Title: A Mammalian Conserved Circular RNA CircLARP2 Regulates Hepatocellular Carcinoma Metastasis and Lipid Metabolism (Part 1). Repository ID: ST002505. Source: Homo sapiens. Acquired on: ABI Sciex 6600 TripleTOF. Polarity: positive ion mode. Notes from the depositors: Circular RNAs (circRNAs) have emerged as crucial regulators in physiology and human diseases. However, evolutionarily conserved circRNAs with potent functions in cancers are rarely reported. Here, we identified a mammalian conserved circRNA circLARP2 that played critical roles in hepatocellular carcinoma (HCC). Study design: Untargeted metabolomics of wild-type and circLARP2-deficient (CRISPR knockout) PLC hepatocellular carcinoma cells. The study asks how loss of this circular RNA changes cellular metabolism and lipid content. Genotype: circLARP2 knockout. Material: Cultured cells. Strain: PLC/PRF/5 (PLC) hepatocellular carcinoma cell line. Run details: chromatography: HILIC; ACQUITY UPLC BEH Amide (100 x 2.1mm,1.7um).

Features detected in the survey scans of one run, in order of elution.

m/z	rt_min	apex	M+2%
858.5985	9.03	6.1e6	-
844.5799	9.03	4.9e6	-
816.5880	9.03	3.9e6	-
906.6026	9.03	2.8e6	-
786.5005	9.03	2.3e6	-
716.5562	9.05	1.8e7	-
736.5841	9.05	7.2e6	-
556.5287	9.05	3.7e6	-
775.5462	9.05	3.7e6	-
883.5288	9.05	3.1e6	-
534.4872	9.05	2.4e6	-
811.6047	9.05	2.2e6	-
933.5454	9.05	2.1e6	-
956.6200	9.05	1.7e6	-
722.5673	9.05	1.6e6	-
623.5024	9.06	1.8e7	-
1550.1143	9.06	1.0e7	61
928.5879	9.06	7.0e6	-
878.5728	9.06	6.4e6	-
861.5457	9.06	5.6e6	-
1536.0981	9.06	4.7e6	-
844.5242	9.06	4.0e6	-
1634.1111	9.06	1.9e6	-
1562.1130	9.08	1.1e7	69
911.5617	9.08	6.7e6	-
1577.1302	9.08	3.8e6	-
676.4903	9.08	2.8e6	-
1525.1042	9.08	2.4e6	-
750.5631	9.09	1.1e7	46
1588.1294	9.09	7.9e6	66
1573.1213	9.09	4.4e6	-
1531.1158	9.09	3.7e6	-
1447.1175	9.10	7.4e6	32
802.5724	9.10	6.3e6	-
741.5278	9.10	5.7e6	-
803.6235	9.10	2.8e6	-
1571.1201	9.12	1.0e7	-
1576.1267	9.12	3.8e6	-
887.5610	9.12	3.7e6	-
908.6141	9.12	3.1e6	-
1467.1224	9.13	1.3e7	58
1638.1459	9.13	1.2e7	66
1459.1179	9.13	7.5e6	64
1485.1295	9.13	6.7e6	42
1428.1241	9.13	6.6e6	-
1433.0968	9.13	6.3e6	-
904.5902	9.13	5.6e6	-
689.5280	9.13	4.3e6	-
685.5630	9.15	2.1e7	-
676.5262	9.15	1.1e7	-
1473.1298	9.15	4.0e6	-
217.8708	9.15	2.6e6	-
226.1198	9.16	6.4e6	-
1513.0998	9.18	1.7e7	-
778.5721	9.19	1.6e7	-
1470.0856	9.19	5.7e6	-
1664.1610	9.19	4.3e6	-
1494.1417	9.19	3.3e6	-
715.5457	9.21	4.1e6	-
1424.0664	9.21	3.8e6	-
1496.1004	9.22	7.6e6	-
369.3508	9.22	4.2e6	-
702.5070	9.22	3.6e6	-
1462.0786	9.22	3.6e6	-
1488.0960	9.23	1.3e7	-
721.5841	9.23	5.9e6	-
844.6124	9.25	2.0e7	-
884.6065	9.25	6.1e6	-
1451.0826	9.25	4.1e6	-
854.5687	9.26	6.9e6	-
1435.1207	9.28	2.5e7	57
1564.1292	9.28	2.3e7	50
264.2680	9.28	8.8e6	-
584.5608	9.28	7.5e6	-
1472.0984	9.28	5.7e6	-
804.5863	9.29	1.4e7	-
740.5571	9.29	1.4e7	-
702.5399	9.29	1.3e7	-
690.5396	9.29	1.3e7	-
521.5108	9.29	1.1e7	-
615.5321	9.29	6.6e6	-
752.5204	9.29	4.7e6	-
752.5583	9.29	4.5e6	-
1522.1178	9.29	4.0e6	-
282.2783	9.29	3.0e6	-
714.5048	9.29	2.8e6	-
678.5406	9.30	2.0e7	-
880.5874	9.30	1.0e7	-
863.5598	9.30	7.2e6	-
1476.0937	9.30	7.1e6	-
1569.0909	9.30	4.8e6	-
1504.1209	9.30	2.6e6	-
1502.1171	9.31	7.2e6	-
698.5545	9.31	6.7e6	-
1469.1131	9.31	3.5e6	-
1498.1203	9.33	1.4e7	58
1486.0806	9.33	4.5e6	-
887.5615	9.37	2.7e7	23
1619.1083	9.37	1.8e7	51
1461.1328	9.37	7.6e6	-
